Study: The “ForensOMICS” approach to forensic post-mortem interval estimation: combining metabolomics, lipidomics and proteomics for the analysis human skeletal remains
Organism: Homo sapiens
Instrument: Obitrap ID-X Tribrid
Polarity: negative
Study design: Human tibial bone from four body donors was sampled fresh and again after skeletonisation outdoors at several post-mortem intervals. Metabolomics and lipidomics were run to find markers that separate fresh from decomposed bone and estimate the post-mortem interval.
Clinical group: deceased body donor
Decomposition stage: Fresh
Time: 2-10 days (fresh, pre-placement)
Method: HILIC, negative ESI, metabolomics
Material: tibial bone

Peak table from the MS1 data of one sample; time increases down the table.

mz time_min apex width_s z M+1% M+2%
436.875 0.83 3.1e4 20 - - -
772.374 1.08 5.8e4 22 - - -
368.888 1.14 3.3e4 25 - - -
417.285 1.46 6.4e4 7 - - -
536.197 1.46 3.8e4 9 - - -
397.087 1.46 3.8e4 8 - - -
354.029 1.46 3.0e4 11 - - -
691.534 1.47 1.1e5 7 1 55 19
469.127 1.47 3.9e4 7 1 36 -
763.574 1.47 3.7e4 7 1 67 -
511.174 1.48 8.9e4 8 1 32 10
421.278 1.48 4.7e4 7 - - -
527.288 1.48 4.5e4 7 1 37 -
377.248 1.48 3.7e4 6 - - -
379.278 1.49 1.4e5 7 - - -
569.334 1.49 8.1e4 7 - - -
570.337 1.49 4.9e4 7 1 35 57
600.373 1.49 4.3e4 7 1 35 -
625.448 1.49 4.0e4 7 1 51 -
730.436 1.49 4.0e4 11 - - -
422.111 1.49 3.4e4 7 - - -
641.374 1.49 3.2e4 10 1 52 28
375.256 1.49 3.0e4 7 - - -
406.269 1.50 5.0e4 11 - - -
377.299 1.50 4.9e4 8 - - -
805.620 1.50 3.4e4 5 1 57 -
494.359 1.50 3.3e4 5 - - -
731.439 1.50 3.1e4 7 1 42 -
438.287 1.51 4.9e4 10 - - -
648.368 1.52 4.7e4 17 1 50 -
668.361 1.53 4.9e4 6 - - -
370.242 1.53 4.5e4 10 - - -
432.992 1.53 4.0e4 5 - - -
831.561 1.53 3.2e4 5 - - -
604.185 1.53 3.1e4 6 - - -
489.265 1.54 7.7e4 6 1 30 -
728.385 1.54 5.3e4 6 1 28 -
474.256 1.54 5.3e4 4 - - -
414.118 1.54 4.4e4 5 - - -
448.259 1.54 3.8e4 6 - - -
534.282 1.54 3.7e4 12 - - -
580.162 1.54 3.5e4 5 - - -
1070.499 1.54 3.4e4 4 - - -
487.305 1.55 1.0e5 6 1 24 -
1110.519 1.55 3.8e4 4 - - -
465.075 1.55 3.1e4 5 - - -
370.074 1.56 1.0e5 6 - - -
407.167 1.56 6.8e4 4 - - -
490.098 1.56 4.2e4 6 - - -
638.323 1.56 4.0e4 6 - - -
799.426 1.56 2.9e4 5 - - -
386.968 1.57 1.4e5 6 - - -
368.245 1.57 1.3e5 10 - - -
364.966 1.57 9.9e4 7 - - -
579.161 1.57 8.4e4 7 - - -
355.111 1.57 5.8e4 4 - - -
595.275 1.57 5.3e4 5 - - -
473.290 1.57 5.0e4 6 - - -
411.268 1.57 4.9e4 8 - - -
393.017 1.57 4.6e4 6 - - -
537.114 1.57 4.3e4 7 1 45 -
653.269 1.57 3.9e4 5 - - -
585.325 1.57 3.7e4 5 - - -
756.378 1.57 3.2e4 6 - - -
640.329 1.57 3.1e4 5 - - -
483.326 1.57 3.0e4 6 - - -
562.137 1.57 2.9e4 4 - - -
1069.490 1.58 4.5e4 6 - - -
760.524 1.58 3.6e4 5 - - -
1085.491 1.58 2.9e4 6 - - -
637.322 1.59 1.2e5 7 - - -
595.249 1.59 6.5e4 5 - - -
909.448 1.59 6.0e4 6 1 73 -
771.367 1.59 4.8e4 5 - - -
828.389 1.59 4.2e4 5 - - -
823.396 1.59 4.0e4 3 - - -
523.235 1.59 4.0e4 6 - - -
918.430 1.59 3.4e4 3 - - -
1040.484 1.59 3.3e4 5 - - -
849.922 1.60 3.5e4 4 - - -
881.412 1.60 3.1e4 3 - - -
535.383 1.61 1.1e5 5 1 36 -
925.442 1.61 1.1e5 6 1 62 -
549.165 1.61 9.8e4 6 - - -
970.464 1.61 6.0e4 5 - - -
759.521 1.61 5.4e4 6 - - -
370.993 1.61 5.2e4 7 - - -
686.339 1.61 4.6e4 6 - - -
1041.492 1.61 4.5e4 9 - - -
499.231 1.61 4.2e4 5 - - -
610.244 1.61 3.8e4 3 - - -
420.990 1.62 1.1e5 5 - - -
658.397 1.62 1.1e5 5 - - -
544.311 1.62 1.1e5 4 - - -
667.305 1.62 9.2e4 3 - - -
734.345 1.62 7.9e4 5 - - -
583.228 1.62 7.7e4 6 - - -
519.370 1.62 7.7e4 3 - - -
501.360 1.62 7.6e4 3 - - -
416.282 1.62 6.6e4 6 - - -
493.336 1.62 6.6e4 5 - - -
651.310 1.62 6.1e4 6 - - -
764.355 1.62 6.0e4 6 - - -
816.391 1.62 5.9e4 4 - - -
712.361 1.62 5.8e4 3 - - -
455.100 1.62 5.8e4 3 - - -
511.175 1.62 5.6e4 3 - - -
465.323 1.62 5.4e4 3 - - -
821.413 1.62 5.1e4 6 - - -
756.318 1.62 4.3e4 2 - - -
711.217 1.62 4.2e4 5 - - -
942.439 1.62 4.1e4 5 - - -
517.240 1.62 3.8e4 4 - - -
674.273 1.62 3.8e4 4 - - -
612.108 1.62 3.5e4 5 - - -
440.959 1.62 3.1e4 4 - - -
449.328 1.62 2.9e4 3 - - -
477.360 1.63 1.1e5 3 - - -
498.022 1.63 9.8e4 4 - - -
604.221 1.63 8.2e4 3 - - -
639.310 1.63 8.0e4 5 - - -
439.193 1.63 8.0e4 5 - - -
388.160 1.63 7.6e4 5 - - -
625.295 1.63 6.8e4 6 - - -
677.325 1.63 6.5e4 7 - - -
582.251 1.63 6.2e4 5 - - -
767.281 1.63 5.8e4 2 - - -
724.361 1.63 5.6e4 5 - - -
606.322 1.63 5.4e4 5 - - -
528.204 1.63 4.4e4 5 - - -
532.228 1.63 3.8e4 3 - - -
376.984 1.63 2.9e4 4 - - -
518.223 1.64 1.4e5 6 1 24 -
493.240 1.64 1.1e5 6 - - -
527.245 1.64 1.1e5 5 - - -
382.171 1.64 1.0e5 6 - - -
608.256 1.64 9.2e4 5 1 46 -
526.206 1.64 8.8e4 6 - - -
501.230 1.64 8.6e4 6 - - -
598.281 1.64 8.1e4 6 - - -
665.324 1.64 7.8e4 4 - - -
586.282 1.64 7.7e4 5 - - -
710.312 1.64 7.7e4 6 - - -
547.249 1.64 7.7e4 5 - - -
568.272 1.64 7.6e4 5 - - -
425.214 1.64 7.6e4 5 - - -
513.229 1.64 7.1e4 8 - - -
453.209 1.64 6.9e4 6 - - -
383.205 1.64 6.8e4 3 - - -
538.262 1.64 6.7e4 7 - - -
527.208 1.64 6.7e4 3 - - -
495.219 1.64 6.7e4 6 - - -
665.291 1.64 6.5e4 8 - - -
740.356 1.64 6.4e4 4 - - -
542.257 1.64 6.1e4 5 - - -
525.302 1.64 6.1e4 13 - - -
458.187 1.64 6.0e4 3 - - -
766.374 1.64 6.0e4 6 - - -
736.361 1.64 5.7e4 5 - - -
398.166 1.64 5.7e4 4 - - -
720.367 1.64 5.5e4 6 - - -
851.425 1.64 4.9e4 5 - - -
1126.543 1.64 4.3e4 4 - - -
399.201 1.64 3.9e4 6 - - -
497.235 1.65 1.5e5 6 - - -
712.101 1.65 1.5e5 4 1 54 -
662.105 1.65 1.2e5 4 - - -
441.159 1.65 1.2e5 3 - - -
543.031 1.65 8.5e4 2 - - -
580.271 1.65 8.1e4 5 - - -
809.329 1.65 8.1e4 3 - - -
623.315 1.65 8.0e4 4 - - -
584.266 1.65 7.6e4 5 - - -
444.208 1.65 7.5e4 5 - - -
525.229 1.65 7.2e4 7 - - -
526.264 1.65 6.6e4 5 - - -
539.245 1.65 6.5e4 5 - - -
482.185 1.65 6.5e4 4 - - -
395.242 1.65 6.2e4 7 - - -
524.246 1.65 6.0e4 3 - - -
400.182 1.65 6.0e4 6 - - -
481.204 1.65 5.9e4 6 - - -
456.170 1.65 5.8e4 2 - - -
469.204 1.65 5.6e4 5 - - -
571.027 1.65 5.5e4 2 - - -
432.163 1.65 5.3e4 6 - - -
594.287 1.65 5.1e4 5 - - -
572.266 1.65 5.1e4 6 - - -
859.324 1.65 4.9e4 2 - - -
627.309 1.65 4.9e4 6 - - -
543.240 1.65 4.8e4 3 - - -
621.298 1.65 4.8e4 8 - - -
596.267 1.65 4.5e4 4 - - -
566.256 1.65 4.4e4 5 - - -
470.186 1.65 4.4e4 4 - - -
637.293 1.65 4.4e4 7 - - -
575.244 1.65 4.3e4 3 - - -
475.206 1.65 4.3e4 3 - - -
391.211 1.65 3.8e4 9 - - -
705.319 1.65 3.3e4 5 - - -
606.287 1.65 3.2e4 5 - - -
368.192 1.66 1.2e5 6 - - -
570.287 1.66 1.1e5 5 - - -
438.197 1.66 1.1e5 6 - - -
499.250 1.66 1.0e5 6 - - -
442.192 1.66 9.9e4 4 - - -
509.234 1.66 9.5e4 8 - - -
582.287 1.66 8.8e4 6 - - -
515.245 1.66 8.1e4 4 - - -
368.156 1.66 8.0e4 4 - - -
657.034 1.66 8.0e4 2 - - -
441.210 1.66 7.7e4 6 - - -
471.219 1.66 7.6e4 7 - - -
428.176 1.66 7.0e4 5 - - -
357.140 1.66 6.7e4 5 - - -
556.272 1.66 6.7e4 7 - - -
486.219 1.66 5.9e4 4 - - -
353.145 1.66 5.5e4 7 - - -
555.237 1.66 5.3e4 5 - - -
354.177 1.66 5.1e4 4 - - -
653.290 1.66 4.8e4 4 - - -
487.251 1.66 4.7e4 7 - - -
401.165 1.66 4.5e4 3 - - -
544.272 1.66 4.1e4 9 - - -
374.204 1.66 4.1e4 4 - - -
709.388 1.66 4.0e4 4 - - -
636.300 1.66 3.2e4 4 - - -
414.197 1.67 1.5e5 5 - - -
370.171 1.67 1.5e5 4 - - -
426.197 1.67 1.4e5 5 - - -
367.211 1.67 1.4e5 5 1 26 -
377.232 1.67 1.3e5 6 - - -
440.213 1.67 1.2e5 8 - - -
511.250 1.67 1.2e5 7 - - -
551.235 1.67 1.1e5 4 - - -
384.187 1.67 1.1e5 5 - - -
483.219 1.67 1.0e5 6 - - -
455.225 1.67 9.8e4 4 - - -
485.235 1.67 9.8e4 5 - - -
481.240 1.67 9.7e4 11 - - -
439.230 1.67 8.8e4 6 - - -
417.197 1.67 8.4e4 6 - - -
552.277 1.67 8.0e4 8 - - -
473.236 1.67 7.8e4 7 - - -
410.166 1.67 7.7e4 7 - - -
541.261 1.67 7.6e4 6 - - -
484.202 1.67 7.6e4 6 - - -
465.208 1.67 7.4e4 7 - - -
453.245 1.67 7.2e4 4 - - -
454.192 1.67 7.0e4 5 - - -
385.221 1.67 6.9e4 6 - - -
564.275 1.67 6.7e4 7 - - -
356.192 1.67 6.7e4 4 - - -
540.278 1.67 6.7e4 10 - - -
523.250 1.67 6.6e4 7 - - -
501.266 1.67 6.3e4 6 - - -
397.171 1.67 6.2e4 9 - - -
795.234 1.67 5.9e4 3 - - -
738.377 1.67 5.7e4 7 - - -
610.282 1.67 5.7e4 7 - - -
388.182 1.67 5.6e4 6 - - -
365.195 1.67 5.6e4 8 - - -
500.234 1.67 5.6e4 6 - - -
415.181 1.67 5.1e4 5 - - -
557.255 1.67 4.9e4 5 - - -
741.138 1.67 4.9e4 2 - - -
366.176 1.67 4.9e4 8 - - -
507.217 1.67 4.9e4 5 - - -
503.201 1.67 4.8e4 5 - - -
641.325 1.67 4.8e4 8 - - -
386.166 1.67 4.6e4 4 - - -
436.180 1.67 4.6e4 2 - - -
406.147 1.67 4.3e4 5 - - -
480.207 1.67 4.2e4 6 - - -
622.318 1.67 4.1e4 5 - - -
471.256 1.67 4.1e4 6 - - -
409.220 1.67 3.9e4 5 - - -
571.308 1.67 3.8e4 9 - - -
503.247 1.67 3.1e4 5 - - -
369.226 1.68 1.4e5 5 - - -
469.240 1.68 1.4e5 5 - - -
359.221 1.68 1.4e5 8 - - -
355.160 1.68 1.3e5 5 - - -
452.213 1.68 1.3e5 5 - - -
379.247 1.68 1.3e5 4 - - -
357.176 1.68 1.3e5 8 - - -
625.448 1.68 1.2e5 3 - - -
416.213 1.68 1.2e5 4 - - -
470.223 1.68 1.2e5 5 - - -
442.229 1.68 1.1e5 7 - - -
385.171 1.68 1.1e5 5 - - -
571.271 1.68 1.1e5 4 - - -
370.208 1.68 1.1e5 5 - - -
458.986 1.68 1.1e5 4 - - -
456.208 1.68 1.0e5 6 - - -
681.355 1.68 1.0e5 7 - - -
539.281 1.68 9.8e4 5 - - -
566.292 1.68 9.6e4 8 - - -
382.208 1.68 9.5e4 7 - - -
454.229 1.68 9.5e4 7 - - -
554.292 1.68 9.3e4 6 - - -
557.054 1.68 9.3e4 3 - - -
552.239 1.68 9.2e4 5 - - -
380.192 1.68 9.2e4 4 - - -
495.256 1.68 8.9e4 8 - - -
464.211 1.68 8.6e4 5 - - -
424.181 1.68 8.4e4 4 - - -
628.091 1.68 8.4e4 2 - - -
484.240 1.68 8.4e4 4 - - -
357.205 1.68 8.4e4 3 - - -
555.276 1.68 8.4e4 6 - - -
543.276 1.68 8.2e4 4 - - -
513.266 1.68 8.2e4 5 - - -
681.319 1.68 8.1e4 8 - - -
509.271 1.68 7.9e4 12 - - -
515.281 1.68 7.9e4 4 - - -
458.224 1.68 7.8e4 7 - - -
529.261 1.68 7.8e4 7 - - -
653.326 1.68 7.6e4 6 - - -
608.303 1.68 7.5e4 6 - - -
367.160 1.68 7.4e4 6 - - -
427.230 1.68 7.4e4 5 - - -
624.297 1.68 7.3e4 5 - - -
479.224 1.68 7.2e4 7 - - -
553.222 1.68 7.2e4 5 - - -
542.292 1.68 7.2e4 5 - - -
667.340 1.68 7.2e4 8 - - -
436.218 1.68 7.0e4 4 - - -
507.255 1.68 7.0e4 8 - - -
553.260 1.68 6.9e4 5 - - -
584.302 1.68 6.8e4 7 - - -
430.192 1.68 6.8e4 7 - - -
567.275 1.68 6.7e4 7 - - -
468.208 1.68 6.7e4 8 - - -
569.292 1.68 6.7e4 8 - - -
695.333 1.68 6.6e4 5 - - -
403.181 1.68 6.6e4 5 - - -
549.263 1.68 6.5e4 4 - - -
373.200 1.68 6.4e4 5 - - -
557.292 1.68 6.3e4 6 - - -
472.203 1.68 6.3e4 4 - - -
491.234 1.68 6.3e4 4 - - -
451.195 1.68 6.2e4 6 - - -
371.155 1.68 6.2e4 7 - - -
400.218 1.68 6.0e4 5 - - -
478.225 1.68 6.0e4 2 - - -
408.186 1.68 5.9e4 8 - - -
355.247 1.68 5.8e4 4 - - -
472.239 1.68 5.8e4 9 - - -
482.223 1.68 5.7e4 5 - - -
652.329 1.68 5.6e4 7 - - -
381.189 1.68 5.5e4 6 - - -
699.129 1.68 5.4e4 2 - - -
600.298 1.68 5.4e4 6 - - -
541.297 1.68 5.4e4 7 - - -
404.168 1.68 5.3e4 3 - - -
402.198 1.68 5.2e4 8 - - -
458.205 1.68 5.2e4 5 - - -
545.234 1.68 5.1e4 5 - - -
393.226 1.68 5.0e4 6 - - -
551.282 1.68 5.0e4 5 - - -
469.276 1.68 4.9e4 5 - - -
357.263 1.68 4.9e4 4 - - -
459.221 1.68 4.7e4 7 - - -
526.228 1.68 4.7e4 4 - - -
372.187 1.68 4.6e4 6 - - -
434.179 1.68 4.2e4 6 - - -
499.287 1.68 4.2e4 11 - - -
467.262 1.68 4.1e4 12 - - -
683.335 1.68 4.0e4 8 - - -
663.344 1.68 4.0e4 11 - - -
354.213 1.68 3.9e4 9 - - -
354.029 1.68 3.8e4 9 - - -
387.150 1.68 3.7e4 3 - - -
450.197 1.68 3.4e4 5 - - -
433.168 1.68 3.2e4 5 - - -
497.271 1.69 1.3e5 9 - - -
525.266 1.69 1.3e5 8 - - -
369.176 1.69 1.1e5 10 - - -
656.086 1.69 1.0e5 4 - - -
412.218 1.69 1.0e5 9 - - -
494.968 1.69 9.8e4 4 - - -
424.218 1.69 9.4e4 10 - - -
375.216 1.69 8.1e4 4 - - -
483.256 1.69 8.0e4 6 - - -
456.244 1.69 7.6e4 6 - - -
406.184 1.69 7.3e4 5 - - -
430.229 1.69 7.1e4 8 - - -
596.302 1.69 7.1e4 8 - - -
527.282 1.69 6.5e4 14 - - -
487.304 1.69 6.3e4 4 - - -
604.110 1.69 6.1e4 4 - - -
422.202 1.69 6.0e4 5 - - -
352.219 1.69 5.9e4 5 - - -
572.303 1.69 5.8e4 5 - - -
438.234 1.69 5.5e4 7 - - -
387.187 1.69 5.4e4 7 - - -
530.222 1.69 5.3e4 7 - - -
519.255 1.69 5.2e4 9 - - -
592.308 1.69 4.8e4 3 - - -
